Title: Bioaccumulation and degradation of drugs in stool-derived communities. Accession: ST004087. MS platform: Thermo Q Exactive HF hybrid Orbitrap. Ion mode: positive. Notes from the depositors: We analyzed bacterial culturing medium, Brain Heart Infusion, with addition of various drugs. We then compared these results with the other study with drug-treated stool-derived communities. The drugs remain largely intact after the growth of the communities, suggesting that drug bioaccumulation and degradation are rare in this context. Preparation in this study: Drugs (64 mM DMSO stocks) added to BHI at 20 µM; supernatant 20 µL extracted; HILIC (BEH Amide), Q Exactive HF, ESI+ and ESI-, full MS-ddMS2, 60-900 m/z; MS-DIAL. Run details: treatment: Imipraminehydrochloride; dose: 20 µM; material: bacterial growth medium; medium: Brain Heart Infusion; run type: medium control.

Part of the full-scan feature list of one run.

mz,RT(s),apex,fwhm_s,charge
129.066,57,7.8e5,6,-
265.118,57,4.9e5,10,-
162.076,57,4.8e5,4,-
258.074,57,4.7e5,3,-
369.165,57,3.7e5,6,-
313.176,57,3.6e5,7,-
235.087,57,3.4e5,5,-
81.017,58,3.4e6,6,-
182.081,58,2.9e6,6,1
294.118,58,2.9e6,7,1
226.069,58,2.0e6,5,-
315.064,58,1.3e6,4,-
265.001,58,8.9e5,3,-
309.160,58,6.5e5,7,-
223.144,58,6.0e5,6,-
485.277,58,5.7e5,6,-
493.148,58,5.1e5,3,-
175.123,58,4.9e5,5,-
296.184,58,4.8e5,8,-
274.012,58,4.2e5,3,-
374.229,58,4.2e5,14,-
483.243,58,3.7e5,4,-
204.123,58,4.3e6,5,1
190.107,58,2.5e6,6,-
205.064,58,1.2e6,7,-
269.150,58,8.3e5,8,-
164.071,58,5.3e5,6,-
270.095,58,3.9e5,10,-
306.027,58,3.8e5,3,-
267.001,58,3.5e5,4,-
64.016,58,3.4e5,12,-
300.192,58,1.3e6,8,1
515.180,58,8.6e5,4,1
60.537,58,7.6e5,9,-
483.294,58,5.6e5,6,-
373.245,58,5.5e5,8,-
455.123,58,5.3e5,6,-
79.035,58,4.0e5,10,-
200.111,59,3.3e6,7,1
85.040,59,1.2e6,6,-
